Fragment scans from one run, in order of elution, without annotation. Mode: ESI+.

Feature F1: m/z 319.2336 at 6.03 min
                  M/Z    relative abundance
              98.8947                   597
             106.0877                   609
             143.1012                   195
             146.1091                   670
             161.0013                   512
             188.1243                   561
             188.8182                   122
             189.1492                   487
             214.7720                   268
             251.0670                   463
             261.1104                   365
             268.0663                   292
             274.1706                   597
             277.1441                   414
             286.1440                   548
             299.3124                   743
             301.2159                   512
             302.2103                   451
             304.2558                   280
             316.8517                   402
             317.1138                   463
             317.1741                   524
             317.2117                   999

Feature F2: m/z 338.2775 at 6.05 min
                  M/Z    relative abundance
             151.1502                   796
             156.0307                   525
             169.0299                   745
             184.9661                   830
             189.0425                   626
             193.0831                   542
             208.7690                   508
             219.2158                   626
             238.1122                   779
             252.2350                   457
             255.1701                   525
             270.7381                   474
             277.1341                   677
             277.2269                   745
             279.1819                   339
             279.9438                   711
             283.1057                   796
             291.1850                   609
             309.8139                   999
             310.2448                   897
             316.1754                   355
             316.3560                   728
             319.2329                   457
             321.3163                   575
             323.1953                   592
             324.8860                   813
             325.2592                   863
             336.2390                   711

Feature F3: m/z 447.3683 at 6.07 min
                  M/Z    relative abundance
             106.0630                   179
             142.9988                   239
             186.1262                   277
             240.9826                   190
             249.1409                   239
             255.9653                   299
             264.2052                   223
             268.0206                   233
             275.1994                   212
             283.1826                   250
             293.2122                   212
             309.1731                   168
             323.8931                   239
             336.2826                   228
             339.1570                   168
             344.2923                   185
             357.1550                   662
             366.0983                   174
             389.3548                   174
             392.2383                   185
             401.1679                   250
             401.7022                   277
             403.3830                   239
             403.7148                   206
             425.3812                   266
             445.2686                   255
             445.3182                   999
             445.3790                   212

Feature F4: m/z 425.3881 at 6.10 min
                  M/Z    relative abundance
              93.0741                    63
              95.0828                    62
             107.0984                    64
             109.1033                    58
             115.0350                    50
             124.0296                    61
             135.0803                    62
             161.0239                    58
             211.0639                    61
             241.1494                    63
             263.2433                    53
             276.2270                    51
             294.1977                    50
             295.2294                    58
             307.2566                    89
             309.2220                    52
             322.3107                   999
             323.3147                   359
             323.6772                    53
             363.1116                    55
             365.1387                   115
             368.6996                    67
             383.0975                    71
             384.1916                    93
             405.8166                    52
             408.3099                    64
             423.2414                    52
             423.3274                    50

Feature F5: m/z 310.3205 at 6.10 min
                  M/Z    relative abundance
             109.1053                   740
             117.0650                   919
             133.0665                   440
             135.0479                   879
             185.0310                   759
             209.0594                   859
             219.2128                   639
             227.0720                   780
             234.1582                   660
             249.0781                   700
             249.1503                   599
             249.1880                   539
             252.2349                   300
             255.1667                   879
             264.1934                   819
             273.1959                   879
             280.3033                   679
             281.1135                   780
             281.2970                   859
             289.1374                   719
             291.1848                   360
             292.2826                   859
             292.3064                   679
             293.2073                   999
             295.2328                   740
             308.1661                   780
             308.3269                   700

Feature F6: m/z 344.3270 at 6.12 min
                  M/Z    relative abundance
              93.0509                   222
             105.0327                   373
             106.0508                   436
             155.1519                   357
             157.1238                   262
             160.1086                   325
             163.0723                   619
             177.1532                   238
             194.1408                   397
             199.9706                   397
             208.1053                   365
             210.9946                   539
             240.2357                   999
             248.0021                   436
             248.9965                   460
             255.2336                   341
             274.2727                   270
             283.1726                   412
             283.2679                   365
             298.2942                   373
             299.8807                   270
             303.3679                   412
             303.7701                   317
             309.2773                   309
             324.3375                   357
             327.2648                   270
             342.3124                   238
             342.3647                   587

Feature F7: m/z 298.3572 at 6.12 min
                  M/Z    relative abundance
              97.0923                   892
             115.0734                   523
             128.1004                   477
             148.9685                   738
             169.9366                   492
             175.1117                   400
             195.0930                   569
             203.0666                   784
             209.0077                   692
             210.0966                   584
             226.1824                   753
             232.1044                   753
             234.2284                   477
             237.1061                   446
             238.0109                   369
             238.1460                   353
             239.1327                   492
             243.1778                   477
             243.2865                   461
             245.2271                   630
             246.1379                   584
             257.2459                   999
             275.2622                   615
             279.1918                   830
             296.3008                   646
             296.3247                   676

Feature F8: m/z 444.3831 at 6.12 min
                  M/Z    relative abundance
              99.0491                   631
             115.0350                   684
             119.0803                   911
             123.0785                   771
             124.0829                   929
             133.0872                   929
             155.1743                   666
             172.9669                   561
             190.1220                   614
             195.0624                   578
             202.9107                   999
             224.2055                   526
             227.0571                   684
             253.1302                   701
             258.9508                   736
             272.0264                   508
             283.2687                   736
             304.3287                   789
             309.2292                   754
             363.3014                   701
             380.3451                   894
             384.0760                   964
             387.1288                   649
             390.2035                   911
             405.2157                   596
             408.7324                   596
             426.2149                   649
             442.2789                   806

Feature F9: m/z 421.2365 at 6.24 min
                  M/Z    relative abundance
             304.0025                    22
             341.2664                   999
             342.1542                    22
             342.2693                   143
             343.2787                    40
             370.1839                    24
             414.7692                    20
             419.1721                    20

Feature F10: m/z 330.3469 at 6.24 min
                  M/Z    relative abundance
             103.0542                   299
             104.0642                   215
             119.0847                   931
             134.0785                   243
             184.8606                   203
             200.1198                   198
             212.2346                   243
             233.0331                   282
             236.2979                   231
             238.0140                   333
             250.2511                   169
             255.2146                   356
             282.3128                   265
             282.3362                   310
             283.1426                   248
             292.8342                   186
             294.3193                   203
             295.3083                   181
             307.0949                   260
             309.8560                   147
             310.3115                   169
             312.2888                   293
             312.3260                   999
             313.3325                   429
             314.3355                   198
             328.2520                   248
             328.3205                   440
             328.3588                   248

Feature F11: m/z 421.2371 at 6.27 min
                  M/Z    relative abundance
             137.9495                    30
             141.0141                    44
             146.9329                    31
             146.9836                    33
             163.0301                    28
             177.1108                    35
             212.9125                    35
             227.0931                    39
             260.7664                    26
             278.8694                    36
             293.1714                    39
             295.2467                    38
             309.7053                    35
             341.0471                    30
             341.2675                   999
             342.2057                    31
             342.2700                   250
             344.3035                    26
             348.9680                    26
             353.1700                    40
             358.2592                    28
             362.6531                    31
             365.1319                    36
             376.6942                    37
             402.1611                    37
             418.3757                    35
             419.1693                    30
             419.1996                    33

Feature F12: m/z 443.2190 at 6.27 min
                  M/Z    relative abundance
              89.0653                   120
             115.0372                   104
             143.0845                    93
             195.1240                   233
             199.1188                   104
             227.1801                   104
             257.2468                    98
             258.9988                   113
             275.1689                   107
             319.2791                    95
             323.3240                   115
             341.2676                    95
             349.0126                    93
             363.2554                   115
             363.3107                   999
             363.8972                    93
             364.3116                   284
             381.2771                   164
             384.1735                    93
             387.1239                   102
             401.1641                   160
             402.7320                   102
             403.2033                    98
             424.1565                   104
             424.3887                    98
             427.3207                   109
             436.8385                   120
             440.3671                   107

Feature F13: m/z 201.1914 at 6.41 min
                  M/Z    relative abundance
             103.0758                   551
             114.9624                   525
             117.0877                   999
             131.1042                   589
             132.9930                   525
             145.1213                   602
             147.0969                   653
             159.0929                   602
             162.0963                   615
             182.1647                   423
             195.9081                   384

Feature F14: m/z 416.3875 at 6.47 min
                  M/Z    relative abundance
             125.0956                    60
             195.0373                   123
             211.8133                    74
             217.0115                    83
             220.0506                    57
             237.1887                    71
             239.1819                    72
             267.2165                    60
             268.2585                    68
             273.2913                    65
             284.2619                    75
             291.0996                    75
             295.7596                    62
             297.2769                   999
             297.7630                    60
             298.2812                   212
             298.3330                    60
             299.2744                    60
             308.0823                    62
             320.7032                    74
             346.9521                    72
             374.1685                    65
             399.3087                    58
             402.7797                    62
             405.6643                    74
             414.2260                    60
             414.2543                    82
             414.3589                   112

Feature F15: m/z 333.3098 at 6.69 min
                  M/Z    relative abundance
              79.0801                   568
             122.0740                   602
             144.9952                   375
             151.1038                   386
             176.9335                   318
             179.0228                   363
             235.1644                   216
             235.9218                   420
             239.2252                   250
             240.2697                   477
             246.1536                   556
             329.3779                   409
             331.2219                   999

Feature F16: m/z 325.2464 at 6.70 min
                  M/Z    relative abundance
              91.0520                   466
             119.0088                   350
             151.0206                   433
             169.1956                   358
             176.0294                   291
             205.0537                   408
             225.9880                   308
             227.8495                   216
             246.1973                   233
             265.2556                   250
             266.2547                   366
             267.2728                   375
             275.1567                   366
             285.2770                   999
             303.2813                   275
             307.2693                   241
             308.2188                   250
             323.1632                   333

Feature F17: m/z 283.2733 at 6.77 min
                  M/Z    relative abundance
             100.0835                   897
             128.9959                   612
             157.1160                   857
             161.1298                   775
             185.0876                   877
             203.0861                   836
             208.0935                   653
             223.2467                   999
             240.2692                   489
             251.0382                   897
             263.2365                   795
             264.2319                   938
             280.6896                   286
             281.2066                   571

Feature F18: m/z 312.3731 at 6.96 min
                  M/Z    relative abundance
              93.8662                   796
              98.0807                   711
             116.8796                   593
             132.9307                   982
             135.1216                   796
             156.0326                   813
             161.1017                   711
             189.1622                   762
             195.0201                   593
             203.8095                   677
             208.2453                   711
             227.2152                   593
             228.1010                   728
             234.0053                   779
             246.9338                   711
             252.2215                   847
             272.0911                   999
             281.7703                   695
             310.1105                   762
             310.1456                   762

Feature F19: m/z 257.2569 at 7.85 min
                  M/Z    relative abundance
              77.0720                   602
              95.0851                   587
              97.1021                   573
              97.9865                   176
             102.0582                   470
             103.0746                   558
             109.1033                   617
             117.0909                   470
             121.0952                   353
             121.1522                   543
             123.1116                   411
             128.0553                   426
             131.1088                   514
             135.1197                   514
             149.1337                   500
             163.1500                   646
             173.1475                   529
             179.7876                   250
             182.1594                   602
             187.1786                   999
             202.8057                   162
             215.1979                   558
             228.1228                   735
             229.1338                   602
             237.2225                   485

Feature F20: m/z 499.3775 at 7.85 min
                  M/Z    relative abundance
             145.0886                   694
             146.0947                   846
             168.1049                   812
             189.1574                   694
             205.1191                   694
             216.1857                   643
             226.9491                   762
             265.7191                   728
             315.1712                   694
             318.2025                   711
             350.2701                   812
             361.3165                   576
             381.3080                   643
             403.7788                   830
             408.2135                   728
             416.2049                   914
             416.8547                   626
             423.2006                   677
             423.2742                   592
             433.2399                   576
             457.1666                   677
             462.3380                   745
             469.4465                   796
             480.3310                   592
             481.3433                   677
             491.0491                   592
             497.2652                   999
             497.3495                   728

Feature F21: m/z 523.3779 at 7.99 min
                  M/Z    relative abundance
             155.0802                    85
             279.7675                   101
             305.1070                    80
             311.2939                    76
             316.2676                    91
             318.1957                   109
             321.0989                    76
             337.7515                    91
             339.3516                    85
             347.1750                    76
             378.7945                    78
             380.0504                    78
             385.3564                    95
             414.4938                    80
             415.9942                    89
             418.6813                    83
             422.1822                    89
             433.8783                    80
             441.3673                    85
             442.3712                   147
             479.3942                    91
             492.0113                   132
             499.6629                    99
             507.3753                    87
             507.4096                    78
             516.8411                    80
             521.2341                    78
             521.3437                   999

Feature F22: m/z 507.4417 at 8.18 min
                  M/Z    relative abundance
              76.0516                   137
             133.0862                   810
             135.0967                   132
             143.8471                   140
             175.0905                   121
             177.1131                   999
             195.1200                   253
             221.1408                   215
             225.2614                   237
             239.1499                   215
             269.2833                   291
             283.1760                   668
             284.1796                   124
             304.9536                   164
             311.2974                   307
             313.3071                   162
             314.3085                   172
             324.7673                   202
             327.2933                   129
             357.3415                   175
             419.4098                   140
             463.3959                   170
             464.3937                   137
             465.4449                   167
             469.3427                   145
             493.3798                   129
             505.3087                   143
             505.3472                   299

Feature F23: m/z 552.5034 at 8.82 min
                  M/Z    relative abundance
             114.1421                    82
             115.9628                    75
             161.1396                    80
             177.1112                   124
             197.2356                    92
             228.0620                    78
             253.2940                    78
             255.2836                    94
             265.1656                   105
             283.1737                   415
             284.1805                    73
             298.3564                   114
             341.3463                   115
             363.1068                    80
             385.3627                    94
             393.9376                    94
             435.5030                    73
             447.4104                    76
             485.9677                    73
             492.4359                   128
             496.4598                    87
             500.7656                    83
             509.9854                    89
             535.4539                   999
             536.4620                   302
             537.4675                   110
             550.4758                    89
             550.6331                   252

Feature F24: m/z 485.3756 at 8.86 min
                  M/Z    relative abundance
             177.0733                   480
             262.9232                   739
             285.1679                   779
             309.9918                   659
             335.7822                   599
             337.0779                   419
             347.3557                   679
             349.9604                   480
             353.9362                   639
             355.7993                   659
             370.9721                   579
             371.7352                   480
             374.9034                   380
             396.7076                   659
             425.3434                   519
             439.8080                   679
             456.7275                   879
             461.1055                   819
             461.1611                   480
             478.4217                   340
             479.8765                   619
             480.1032                   639
             482.2473                   919
             482.2763                   999
             483.3265                   799
             483.3766                   699

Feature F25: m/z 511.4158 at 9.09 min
                  M/Z    relative abundance
             111.1158                   672
             177.1181                   730
             199.1686                   788
             202.9893                   999
             213.2341                   691
             221.1343                   615
             257.2714                   960
             264.0793                   653
             270.9889                   903
             287.9737                   883
             305.8848                   749
             332.9508                   711
             355.2285                   653
             391.2086                   807
             394.3720                   653
             407.6655                   711
             418.9768                   922
             427.1875                   980
             441.3097                   711
             443.2990                   730
             444.2128                   845
             508.4046                   653
             508.5908                   960
             508.8445                   653
             509.2254                   653
             509.3294                   942
             509.4237                   653
             509.5791                   807

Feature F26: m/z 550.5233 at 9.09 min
                  M/Z    relative abundance
              88.0202                   283
             127.1423                   464
             135.1030                   385
             176.1316                   393
             197.2244                   385
             198.2317                   291
             255.2662                   645
             259.1100                   354
             270.9794                   283
             291.2382                   338
             296.3339                   307
             298.3386                   307
             309.2281                   315
             313.3102                   999
             314.3077                   590
             314.9936                   354
             357.3395                   267
             371.3621                   346
             411.9194                   370
             415.9965                   267
             418.9035                   299
             474.9366                   267
             487.3195                   370
             505.4500                   606
             506.4445                   606
             531.5500                   275
             547.4403                   448
             548.6422                   275

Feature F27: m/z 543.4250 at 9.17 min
                  M/Z    relative abundance
              91.9902                   511
             135.0059                   590
             137.0087                   409
             144.9300                   454
             182.1615                   375
             226.9529                   647
             270.9759                   999
             288.1595                   431
             290.2746                   534
             291.9247                   363
             297.3351                   363
             315.0042                   579
             336.9131                   466
             341.9689                   352
             395.7367                   704
             406.4450                   363
             430.9138                   409
             474.9410                   409
             485.3317                   466
             501.1975                   636
             517.9887                   670
             521.2547                   590
             525.4429                   352
             540.7702                   466
             541.2608                   409
             541.3925                   363
             541.4005                   738
             541.8675                   420

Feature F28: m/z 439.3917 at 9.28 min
                  M/Z    relative abundance
             241.2721                   253
             242.2499                   265
             242.2833                   475
             244.2859                   241
             249.0897                   289
             261.7979                   313
             270.3183                   241
             291.9550                   259
             298.3377                   259
             301.0005                   283
             312.0372                   331
             312.0688                   271
             333.2739                   247
             334.8815                   265
             337.1504                   259
             341.7994                   277
             353.1199                   289
             357.1663                   295
             371.1554                   325
             372.2910                   307
             383.4584                   295
             384.9641                   355
             395.2378                   247
             406.7818                   313
             424.4525                   283
             437.2373                   999
             437.3566                   295
             437.3633                   319

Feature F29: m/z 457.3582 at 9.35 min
                  M/Z    relative abundance
             114.0801                   553
             182.1475                   184
             209.0293                   661
             243.1420                    92
             256.9547                   400
             297.2963                   446
             345.2157                   999
             364.8823                   507
             367.1818                   430
             382.3865                   323
             382.7641                   446
             389.1717                   184
             393.1506                   584
             416.4052                   384
             428.5116                   507
             433.4234                   400
             455.2084                   891
             455.3061                   646
             455.3428                   553

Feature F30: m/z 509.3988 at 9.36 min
                  M/Z    relative abundance
             155.0691                   336
             183.0564                   328
             200.9779                   358
             251.9931                   306
             270.9786                   313
             287.2640                   395
             307.6788                   209
             312.1102                   216
             314.3077                   283
             315.0031                   425
             341.1807                   321
             381.2978                   410
             439.1302                   186
             441.2971                   209
             472.4577                   253
             506.7442                    67
             507.3269                   999
             507.4090                   194
             507.4352                   321

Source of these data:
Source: Homo sapiens
MS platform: maXis
Method: electrospray ionization (positive), C18 reverse phase, maXis Impact
Material: skin swab
Extract: ethanol-water (1:1)
Clinical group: healthy
Dataset: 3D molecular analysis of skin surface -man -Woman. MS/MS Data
